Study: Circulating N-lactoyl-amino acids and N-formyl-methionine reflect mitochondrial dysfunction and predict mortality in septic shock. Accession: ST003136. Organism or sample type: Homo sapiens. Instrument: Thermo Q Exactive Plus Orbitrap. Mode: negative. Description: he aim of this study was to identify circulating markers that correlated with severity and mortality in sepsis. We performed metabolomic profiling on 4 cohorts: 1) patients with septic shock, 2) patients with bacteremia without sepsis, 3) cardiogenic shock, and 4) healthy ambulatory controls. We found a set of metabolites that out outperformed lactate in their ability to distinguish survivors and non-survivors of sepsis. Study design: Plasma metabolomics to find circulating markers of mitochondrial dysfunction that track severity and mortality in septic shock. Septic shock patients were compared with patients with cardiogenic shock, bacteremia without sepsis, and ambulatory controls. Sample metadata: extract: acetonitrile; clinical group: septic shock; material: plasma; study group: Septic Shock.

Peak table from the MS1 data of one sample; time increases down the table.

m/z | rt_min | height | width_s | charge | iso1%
263.009 | 4.82 | 7.9e4 | 7 | - | -
90.010 | 4.82 | 6.9e4 | 50 | - | -
115.003 | 4.82 | 5.0e4 | 8 | - | -
348.070 | 4.84 | 8.3e5 | 19 | - | -
107.038 | 4.84 | 3.3e5 | 6 | - | -
561.155 | 4.84 | 3.3e5 | 6 | - | -
72.690 | 4.84 | 3.2e5 | 5 | - | -
419.029 | 4.84 | 2.6e5 | 5 | - | -
81.524 | 4.84 | 2.4e5 | 6 | - | -
410.050 | 4.84 | 2.3e5 | 6 | - | -
200.969 | 4.84 | 2.0e5 | 6 | - | -
362.065 | 4.84 | 1.9e5 | 11 | - | -
691.140 | 4.84 | 1.7e5 | 5 | - | -
189.088 | 4.84 | 1.5e5 | 11 | - | -
146.025 | 4.84 | 1.3e5 | 40 | - | -
467.192 | 4.84 | 1.1e5 | 6 | - | -
136.007 | 4.84 | 1.1e5 | 5 | - | -
112.937 | 4.84 | 1.1e5 | 6 | - | -
152.996 | 4.84 | 1.1e5 | 5 | - | -
216.981 | 4.84 | 1.0e5 | 11 | - | -
505.138 | 4.84 | 7.1e4 | 7 | - | -
364.062 | 4.84 | 6.0e4 | 7 | - | -
176.028 | 4.84 | 5.6e4 | 16 | - | -
129.039 | 4.86 | 1.2e6 | 3 | - | -
426.014 | 4.86 | 7.3e5 | 7 | 1 | 28
421.009 | 4.86 | 2.5e5 | 6 | - | -
134.028 | 4.86 | 2.2e5 | 7 | - | -
146.082 | 4.86 | 2.0e5 | 7 | - | -
483.148 | 4.86 | 1.8e5 | 12 | 1 | 22
296.135 | 4.86 | 1.6e5 | 6 | - | -
117.069 | 4.86 | 1.6e5 | 5 | - | -
408.091 | 4.86 | 1.5e5 | 7 | - | -
236.056 | 4.86 | 1.3e5 | 6 | - | -
563.152 | 4.86 | 1.2e5 | 5 | - | -
364.044 | 4.86 | 1.1e5 | 13 | - | -
198.992 | 4.86 | 1.1e5 | 8 | - | -
158.939 | 4.86 | 8.6e4 | 14 | - | -
199.170 | 4.86 | 7.8e4 | 51 | - | -
205.091 | 4.86 | 7.6e4 | 6 | - | -
96.960 | 4.86 | 7.2e4 | 8 | - | -
424.107 | 4.86 | 7.0e4 | 5 | - | -
350.110 | 4.86 | 6.6e4 | 5 | - | -
199.007 | 4.86 | 6.0e4 | 5 | - | -
427.115 | 4.86 | 5.4e4 | 7 | - | -
457.136 | 4.86 | 5.4e4 | 5 | - | -
618.204 | 4.88 | 3.1e5 | 5 | 1 | 28
431.120 | 4.88 | 2.5e5 | 7 | - | -
129.032 | 4.88 | 1.8e5 | 6 | - | -
520.113 | 4.88 | 1.6e5 | 6 | - | -
198.075 | 4.88 | 1.5e5 | 6 | - | -
194.906 | 4.88 | 1.3e5 | 11 | - | -
220.065 | 4.88 | 1.1e5 | 7 | - | -
72.577 | 4.88 | 1.1e5 | 6 | - | -
278.067 | 4.88 | 1.0e5 | 8 | - | -
269.067 | 4.88 | 8.7e4 | 16 | - | -
401.146 | 4.88 | 8.6e4 | 6 | - | -
554.203 | 4.88 | 7.7e4 | 6 | - | -
822.162 | 4.88 | 6.8e4 | 6 | - | -
215.104 | 4.88 | 6.5e4 | 9 | - | -
484.127 | 4.88 | 6.4e4 | 7 | - | -
473.085 | 4.89 | 1.2e6 | 7 | 1 | 17
359.099 | 4.89 | 1.1e6 | 6 | - | -
249.022 | 4.89 | 1.1e6 | 6 | - | -
291.109 | 4.89 | 9.2e5 | 6 | 1 | 12
206.961 | 4.89 | 6.2e5 | 6 | - | -
328.068 | 4.89 | 5.2e5 | 14 | 1 | 14
227.961 | 4.89 | 3.7e5 | 6 | - | -
455.132 | 4.89 | 3.6e5 | 6 | - | -
473.142 | 4.89 | 3.6e5 | 6 | - | -
504.136 | 4.89 | 3.4e5 | 9 | - | -
194.057 | 4.89 | 2.5e5 | 6 | - | -
176.002 | 4.89 | 2.3e5 | 6 | - | -
508.168 | 4.89 | 1.9e5 | 4 | - | -
299.077 | 4.89 | 1.7e5 | 6 | - | -
503.098 | 4.89 | 1.3e5 | 5 | - | -
194.021 | 4.89 | 1.0e5 | 11 | - | -
452.078 | 4.89 | 9.9e4 | 14 | - | -
489.059 | 4.89 | 9.1e4 | 6 | - | -
84.046 | 4.89 | 9.0e4 | 7 | - | -
197.013 | 4.89 | 8.4e4 | 7 | - | -
800.181 | 4.89 | 6.4e4 | 5 | - | -
84.029 | 4.89 | 5.4e4 | 47 | - | -
174.077 | 4.91 | 5.7e5 | 7 | - | -
253.072 | 4.91 | 3.4e5 | 9 | - | -
377.097 | 4.91 | 3.1e5 | 5 | - | -
124.003 | 4.91 | 2.0e5 | 5 | - | -
273.000 | 4.91 | 1.6e5 | 6 | - | -
275.032 | 4.91 | 1.5e5 | 4 | - | -
411.178 | 4.91 | 1.5e5 | 5 | - | -
114.936 | 4.91 | 1.3e5 | 33 | - | -
286.978 | 4.91 | 1.2e5 | 5 | - | -
210.038 | 4.91 | 1.0e5 | 11 | - | -
620.081 | 4.91 | 9.9e4 | 5 | - | -
156.053 | 4.91 | 9.5e4 | 18 | - | -
357.083 | 4.91 | 8.0e4 | 8 | - | -
150.017 | 4.91 | 6.9e4 | 6 | - | -
343.995 | 4.91 | 5.5e4 | 11 | - | -
185.057 | 4.93 | 1.2e6 | 5 | - | -
529.192 | 4.93 | 1.1e6 | 6 | 1 | 24
223.098 | 4.93 | 5.6e5 | 7 | 1 | 13
179.108 | 4.93 | 3.3e5 | 6 | - | -
433.208 | 4.93 | 3.1e5 | 6 | - | -
355.090 | 4.93 | 2.6e5 | 7 | - | -
496.158 | 4.93 | 2.4e5 | 5 | - | -
229.083 | 4.93 | 2.0e5 | 5 | - | -
134.895 | 4.93 | 2.0e5 | 8 | - | -
264.594 | 4.93 | 1.5e5 | 6 | - | -
181.014 | 4.93 | 1.3e5 | 6 | - | -
329.029 | 4.93 | 1.0e5 | 6 | - | -
440.101 | 4.93 | 9.7e4 | 5 | - | -
281.068 | 4.93 | 9.2e4 | 6 | - | -
425.145 | 4.93 | 6.5e4 | 14 | - | -
301.057 | 4.95 | 5.6e5 | 13 | 1 | 16
241.980 | 4.95 | 4.0e5 | 5 | - | -
357.112 | 4.95 | 3.4e5 | 6 | - | -
230.067 | 4.95 | 2.1e5 | 5 | - | -
298.160 | 4.95 | 1.6e5 | 11 | - | -
356.115 | 4.95 | 1.1e5 | 6 | - | -
172.098 | 4.95 | 6.2e4 | 6 | - | -
101.061 | 4.97 | 8.9e5 | 15 | - | -
102.056 | 4.97 | 7.5e5 | 6 | - | -
293.069 | 4.97 | 6.1e5 | 5 | - | -
247.094 | 4.97 | 3.9e5 | 6 | - | -
179.038 | 4.97 | 2.7e5 | 17 | - | -
292.072 | 4.97 | 2.0e5 | 5 | - | -
397.116 | 4.97 | 1.1e5 | 5 | - | -
195.013 | 4.97 | 8.0e4 | 9 | - | -
337.095 | 4.97 | 7.8e4 | 6 | - | -
287.161 | 4.99 | 6.5e5 | 6 | - | -
589.271 | 4.99 | 5.5e5 | 10 | 1 | 23
225.077 | 4.99 | 3.8e5 | 9 | - | -
138.020 | 4.99 | 2.1e5 | 4 | - | -
247.040 | 4.99 | 1.4e5 | 5 | - | -
283.030 | 4.99 | 8.4e4 | 5 | - | -
128.072 | 5.01 | 1.3e6 | 6 | - | -
142.051 | 5.01 | 1.0e6 | 6 | - | -
103.004 | 5.01 | 9.5e5 | 17 | - | -
82.954 | 5.01 | 6.0e5 | 36 | - | -
213.113 | 5.01 | 4.0e5 | 7 | - | -
245.043 | 5.01 | 3.9e5 | 6 | - | -
173.046 | 5.01 | 3.7e5 | 6 | - | -
206.010 | 5.01 | 3.1e5 | 11 | - | -
123.056 | 5.01 | 2.6e5 | 16 | - | -
332.130 | 5.01 | 2.5e5 | 5 | - | -
84.951 | 5.01 | 2.5e5 | 22 | - | -
245.140 | 5.01 | 1.9e5 | 7 | - | -
338.109 | 5.01 | 1.7e5 | 16 | - | -
165.019 | 5.01 | 1.5e5 | 9 | - | -
242.052 | 5.03 | 1.1e6 | 16 | - | -
355.146 | 5.03 | 1.0e6 | 6 | - | -
545.245 | 5.03 | 9.8e5 | 5 | - | -
243.124 | 5.03 | 9.6e5 | 7 | - | -
231.099 | 5.03 | 9.5e5 | 6 | - | -
369.121 | 5.03 | 9.2e5 | 8 | - | -
151.007 | 5.03 | 8.0e5 | 10 | - | -
248.072 | 5.03 | 7.6e5 | 10 | - | -
280.086 | 5.03 | 7.5e5 | 8 | - | -
276.091 | 5.03 | 6.5e5 | 6 | - | -
310.114 | 5.03 | 5.5e5 | 6 | - | -
454.093 | 5.03 | 4.9e5 | 9 | - | -
340.125 | 5.03 | 4.3e5 | 7 | - | -
292.140 | 5.03 | 4.1e5 | 13 | - | -
236.060 | 5.03 | 3.7e5 | 6 | - | -
327.073 | 5.03 | 3.2e5 | 10 | - | -
278.062 | 5.03 | 3.0e5 | 5 | - | -
115.053 | 5.03 | 3.0e5 | 5 | - | -
243.062 | 5.03 | 2.8e5 | 6 | - | -
464.141 | 5.03 | 2.7e5 | 6 | - | -
346.145 | 5.03 | 2.3e5 | 5 | - | -
361.150 | 5.03 | 2.3e5 | 7 | - | -
146.082 | 5.03 | 2.2e5 | 7 | - | -
189.040 | 5.03 | 2.0e5 | 3 | - | -
209.067 | 5.03 | 2.0e5 | 12 | - | -
563.170 | 5.03 | 1.9e5 | 6 | - | -
283.068 | 5.03 | 1.7e5 | 6 | - | -
175.025 | 5.05 | 1.2e6 | 17 | - | -
296.135 | 5.05 | 1.2e6 | 5 | - | -
512.172 | 5.05 | 1.1e6 | 7 | 1 | 20
79.957 | 5.05 | 1.1e6 | 7 | - | -
356.102 | 5.05 | 9.4e5 | 8 | 1 | 36
268.083 | 5.05 | 9.3e5 | 6 | - | -
360.131 | 5.05 | 9.3e5 | 7 | - | -
205.054 | 5.05 | 8.4e5 | 6 | - | -
351.141 | 5.05 | 7.0e5 | 6 | - | -
299.136 | 5.05 | 6.7e5 | 5 | - | -
365.121 | 5.05 | 6.1e5 | 6 | - | -
306.086 | 5.05 | 6.0e5 | 6 | - | -
348.051 | 5.05 | 5.9e5 | 5 | - | -
286.057 | 5.05 | 5.9e5 | 5 | - | -
125.007 | 5.05 | 5.0e5 | 7 | - | -
130.051 | 5.05 | 4.5e5 | 17 | - | -
241.082 | 5.05 | 4.1e5 | 14 | - | -
375.141 | 5.05 | 3.9e5 | 8 | - | -
147.030 | 5.05 | 3.3e5 | 15 | - | -
291.102 | 5.05 | 3.2e5 | 7 | - | -
215.022 | 5.05 | 3.1e5 | 10 | - | -
269.060 | 5.05 | 3.1e5 | 14 | - | -
125.004 | 5.05 | 2.8e5 | 6 | - | -
142.014 | 5.05 | 2.7e5 | 15 | - | -
273.134 | 5.05 | 1.9e5 | 6 | - | -
353.120 | 5.05 | 1.9e5 | 14 | - | -
201.088 | 5.05 | 1.5e5 | 8 | - | -
171.030 | 5.05 | 1.5e5 | 5 | - | -
112.040 | 5.05 | 1.4e5 | 10 | - | -
713.224 | 5.07 | 1.2e6 | 6 | 1 | 28
176.039 | 5.07 | 1.1e6 | 5 | - | -
228.099 | 5.07 | 8.6e5 | 5 | - | -
201.113 | 5.07 | 7.4e5 | 6 | - | -
99.009 | 5.07 | 7.1e5 | 6 | - | -
285.083 | 5.07 | 6.5e5 | 9 | - | -
719.243 | 5.07 | 5.7e5 | 6 | - | -
366.151 | 5.07 | 5.7e5 | 8 | - | -
171.077 | 5.07 | 5.1e5 | 6 | - | -
184.098 | 5.07 | 4.9e5 | 7 | - | -
189.077 | 5.07 | 4.8e5 | 6 | - | -
287.150 | 5.07 | 4.3e5 | 6 | - | -
147.066 | 5.07 | 4.2e5 | 6 | - | -
403.161 | 5.07 | 3.3e5 | 7 | - | -
371.141 | 5.07 | 3.2e5 | 6 | - | -
270.092 | 5.07 | 2.7e5 | 10 | - | -
264.073 | 5.07 | 2.6e5 | 10 | - | -
195.033 | 5.07 | 2.3e5 | 15 | - | -
368.124 | 5.07 | 2.0e5 | 8 | - | -
99.020 | 5.07 | 1.4e5 | 81 | - | -
203.067 | 5.09 | 9.8e5 | 8 | - | -
241.093 | 5.09 | 8.0e5 | 6 | - | -
269.088 | 5.09 | 7.8e5 | 12 | - | -
115.040 | 5.09 | 7.2e5 | 13 | - | -
313.115 | 5.09 | 6.7e5 | 7 | - | -
543.281 | 5.09 | 6.6e5 | 5 | - | -
394.135 | 5.09 | 5.6e5 | 9 | - | -
217.083 | 5.09 | 5.4e5 | 6 | - | -
222.047 | 5.09 | 5.3e5 | 15 | - | -
185.084 | 5.09 | 4.9e5 | 13 | - | -
272.098 | 5.09 | 4.9e5 | 12 | - | -
401.145 | 5.09 | 4.8e5 | 6 | - | -
275.108 | 5.09 | 4.3e5 | 12 | - | -
361.135 | 5.09 | 3.8e5 | 8 | - | -
254.053 | 5.09 | 2.8e5 | 7 | - | -
121.039 | 5.09 | 2.7e5 | 12 | - | -
247.102 | 5.09 | 2.4e5 | 8 | - | -
92.038 | 5.09 | 2.3e5 | 13 | - | -
243.135 | 5.09 | 2.3e5 | 14 | - | -
321.081 | 5.09 | 2.3e5 | 17 | - | -
318.114 | 5.11 | 1.2e6 | 6 | - | -
237.091 | 5.11 | 9.8e5 | 5 | - | -
253.057 | 5.11 | 8.5e5 | 14 | - | -
158.046 | 5.11 | 8.0e5 | 13 | - | -
163.025 | 5.11 | 7.1e5 | 15 | - | -
473.124 | 5.11 | 6.4e5 | 5 | - | -
313.057 | 5.11 | 6.2e5 | 6 | - | -
259.077 | 5.11 | 5.2e5 | 14 | - | -
311.666 | 5.11 | 5.2e5 | 6 | - | -
145.062 | 5.11 | 5.1e5 | 9 | - | -
73.020 | 5.11 | 5.0e5 | 5 | - | -
173.093 | 5.11 | 5.0e5 | 5 | - | -
129.019 | 5.11 | 4.9e5 | 17 | - | -
86.025 | 5.11 | 4.6e5 | 8 | - | -
182.997 | 5.11 | 4.3e5 | 5 | - | -
255.088 | 5.11 | 3.9e5 | 6 | - | -
250.072 | 5.11 | 3.4e5 | 5 | - | -
227.079 | 5.11 | 2.8e5 | 12 | - | -
211.098 | 5.11 | 2.7e5 | 8 | - | -
213.125 | 5.11 | 2.6e5 | 6 | - | -
127.001 | 5.11 | 2.3e5 | 14 | - | -
71.012 | 5.11 | 1.8e5 | 9 | - | -
393.188 | 5.11 | 1.7e5 | 8 | - | -
184.992 | 5.11 | 1.7e5 | 8 | - | -
407.096 | 5.11 | 1.6e5 | 10 | - | -
348.143 | 5.13 | 8.9e5 | 6 | 1 | 13
335.129 | 5.13 | 8.1e5 | 8 | - | -
382.183 | 5.13 | 5.8e5 | 7 | - | -
261.059 | 5.13 | 3.3e5 | 14 | - | -
369.110 | 5.13 | 2.9e5 | 15 | - | -
159.030 | 5.13 | 2.7e5 | 14 | - | -
218.067 | 5.13 | 2.5e5 | 7 | - | -
88.996 | 5.13 | 2.1e5 | 12 | - | -
96.009 | 5.13 | 1.9e5 | 116 | - | -
259.119 | 5.13 | 1.8e5 | 10 | - | -
86.052 | 5.13 | 1.7e5 | 12 | - | -
95.062 | 5.15 | 1.2e6 | 5 | - | -
219.064 | 5.15 | 1.1e6 | 5 | - | -
317.130 | 5.15 | 1.1e6 | 6 | - | -
377.146 | 5.15 | 1.0e6 | 6 | - | -
88.041 | 5.15 | 7.7e5 | 6 | - | -
416.112 | 5.15 | 7.0e5 | 5 | - | -
162.059 | 5.15 | 6.8e5 | 5 | - | -
378.151 | 5.15 | 6.0e5 | 14 | - | -
354.083 | 5.15 | 5.2e5 | 6 | - | -
399.129 | 5.15 | 4.8e5 | 10 | - | -
567.318 | 5.15 | 4.7e5 | 6 | - | -
312.073 | 5.15 | 3.3e5 | 7 | - | -
418.110 | 5.15 | 3.0e5 | 7 | - | -
81.035 | 5.15 | 2.5e5 | 12 | - | -
388.203 | 5.15 | 2.5e5 | 7 | - | -
389.182 | 5.15 | 2.3e5 | 6 | - | -
182.057 | 5.15 | 2.2e5 | 6 | - | -
152.056 | 5.15 | 2.2e5 | 12 | - | -
84.009 | 5.15 | 2.2e5 | 14 | - | -
120.045 | 5.15 | 2.0e5 | 12 | - | -
204.051 | 5.15 | 1.9e5 | 10 | - | -
183.061 | 5.15 | 1.9e5 | 16 | - | -
552.192 | 5.15 | 1.9e5 | 13 | - | -
327.100 | 5.15 | 1.6e5 | 10 | - | -
292.086 | 5.15 | 1.2e5 | 13 | - | -
166.062 | 5.17 | 1.3e6 | 12 | - | -
388.071 | 5.17 | 1.3e6 | 6 | - | -
299.132 | 5.17 | 1.1e6 | 5 | - | -
389.109 | 5.17 | 1.0e6 | 6 | - | -
99.009 | 5.17 | 9.1e5 | 6 | - | -
97.030 | 5.17 | 8.8e5 | 10 | - | -
316.117 | 5.17 | 8.4e5 | 5 | - | -
244.094 | 5.17 | 7.8e5 | 13 | - | -
148.052 | 5.17 | 7.8e5 | 12 | - | -
225.062 | 5.17 | 6.6e5 | 12 | - | -
102.046 | 5.17 | 5.1e5 | 10 | - | -
112.017 | 5.17 | 4.7e5 | 12 | - | -
76.040 | 5.17 | 4.6e5 | 13 | - | -
231.082 | 5.17 | 4.1e5 | 12 | - | -
94.039 | 5.17 | 3.8e5 | 12 | - | -
159.077 | 5.17 | 3.5e5 | 6 | - | -
256.050 | 5.17 | 3.4e5 | 8 | - | -
405.177 | 5.17 | 3.3e5 | 6 | - | -
278.118 | 5.17 | 3.2e5 | 12 | - | -
423.969 | 5.17 | 2.9e5 | 5 | - | -
110.045 | 5.17 | 2.9e5 | 12 | - | -
370.157 | 5.17 | 2.8e5 | 10 | - | -
313.068 | 5.17 | 2.5e5 | 5 | - | -
201.038 | 5.17 | 2.1e5 | 15 | - | -
320.110 | 5.17 | 1.4e5 | 6 | - | -
125.053 | 5.17 | 1.3e5 | 6 | - | -
131.044 | 5.19 | 1.0e6 | 12 | - | -
183.070 | 5.19 | 1.0e6 | 12 | - | -
75.000 | 5.19 | 9.9e5 | 13 | - | -
171.041 | 5.19 | 9.2e5 | 6 | - | -
434.021 | 5.19 | 8.9e5 | 5 | - | -
122.045 | 5.19 | 8.1e5 | 10 | - | -
104.035 | 5.19 | 7.9e5 | 12 | - | -
453.177 | 5.19 | 6.6e5 | 3 | - | -
99.045 | 5.19 | 6.5e5 | 12 | - | -
107.035 | 5.19 | 5.5e5 | 10 | - | -
153.017 | 5.19 | 4.9e5 | 14 | - | -
246.075 | 5.19 | 4.8e5 | 5 | - | -
364.137 | 5.19 | 4.7e5 | 13 | - | -
77.016 | 5.19 | 4.3e5 | 13 | - | -
156.027 | 5.19 | 3.7e5 | 12 | - | -
207.051 | 5.19 | 3.7e5 | 12 | - | -
459.151 | 5.19 | 3.4e5 | 6 | - | -
169.070 | 5.19 | 3.0e5 | 12 | - | -
559.209 | 5.19 | 3.0e5 | 15 | - | -
104.062 | 5.19 | 3.0e5 | 13 | - | -
91.004 | 5.19 | 2.9e5 | 13 | - | -
120.057 | 5.19 | 2.9e5 | 10 | - | -
195.066 | 5.19 | 2.6e5 | 10 | - | -
229.108 | 5.19 | 2.3e5 | 7 | - | -
282.110 | 5.19 | 2.1e5 | 8 | - | -
467.959 | 5.19 | 2.0e5 | 5 | - | -
277.087 | 5.19 | 1.9e5 | 14 | - | -
102.020 | 5.19 | 1.8e5 | 13 | - | -
111.009 | 5.19 | 1.8e5 | 22 | - | -
121.033 | 5.19 | 1.4e5 | 10 | - | -
151.059 | 5.19 | 1.4e5 | 5 | - | -
368.109 | 5.20 | 1.0e6 | 17 | - | -
231.124 | 5.20 | 7.7e5 | 5 | - | -
553.189 | 5.20 | 5.8e5 | 15 | - | -
375.130 | 5.20 | 5.7e5 | 19 | - | -
547.169 | 5.20 | 4.9e5 | 14 | - | -
282.120 | 5.20 | 4.8e5 | 5 | - | -
159.066 | 5.20 | 4.6e5 | 10 | - | -
168.981 | 5.20 | 3.7e5 | 8 | - | -
190.072 | 5.20 | 3.3e5 | 6 | - | -
133.014 | 5.20 | 2.9e5 | 22 | - | -
242.079 | 5.20 | 2.6e5 | 6 | - | -
141.092 | 5.20 | 2.6e5 | 5 | - | -
267.079 | 5.20 | 2.2e5 | 9 | - | -
252.074 | 5.20 | 2.1e5 | 5 | - | -
88.004 | 5.20 | 1.5e5 | 9 | - | -
373.114 | 5.22 | 7.6e5 | 6 | - | -
204.088 | 5.22 | 5.8e5 | 3 | - | -
176.056 | 5.22 | 5.5e5 | 5 | - | -
193.072 | 5.22 | 5.3e5 | 8 | - | -
142.020 | 5.22 | 4.9e5 | 37 | - | -
162.041 | 5.22 | 4.9e5 | 13 | - | -
117.032 | 5.22 | 4.5e5 | 12 | - | -
223.020 | 5.22 | 4.5e5 | 6 | - | -
414.096 | 5.22 | 4.2e5 | 5 | - | -
109.041 | 5.22 | 1.6e5 | 17 | - | -
179.063 | 5.24 | 7.6e5 | 16 | - | -
200.068 | 5.24 | 5.6e5 | 5 | - | -
178.975 | 5.24 | 4.6e5 | 5 | - | -
179.135 | 5.24 | 4.5e5 | 10 | - | -
159.041 | 5.24 | 4.3e5 | 7 | - | -
179.067 | 5.24 | 3.4e5 | 19 | - | -
499.130 | 5.24 | 3.2e5 | 5 | - | -
275.054 | 5.24 | 2.9e5 | 6 | - | -
187.061 | 5.24 | 1.3e5 | 9 | - | -
278.125 | 5.26 | 1.3e6 | 5 | - | -
287.089 | 5.26 | 1.3e6 | 6 | - | -
411.127 | 5.26 | 1.2e6 | 5 | - | -
256.094 | 5.26 | 9.9e5 | 5 | - | -
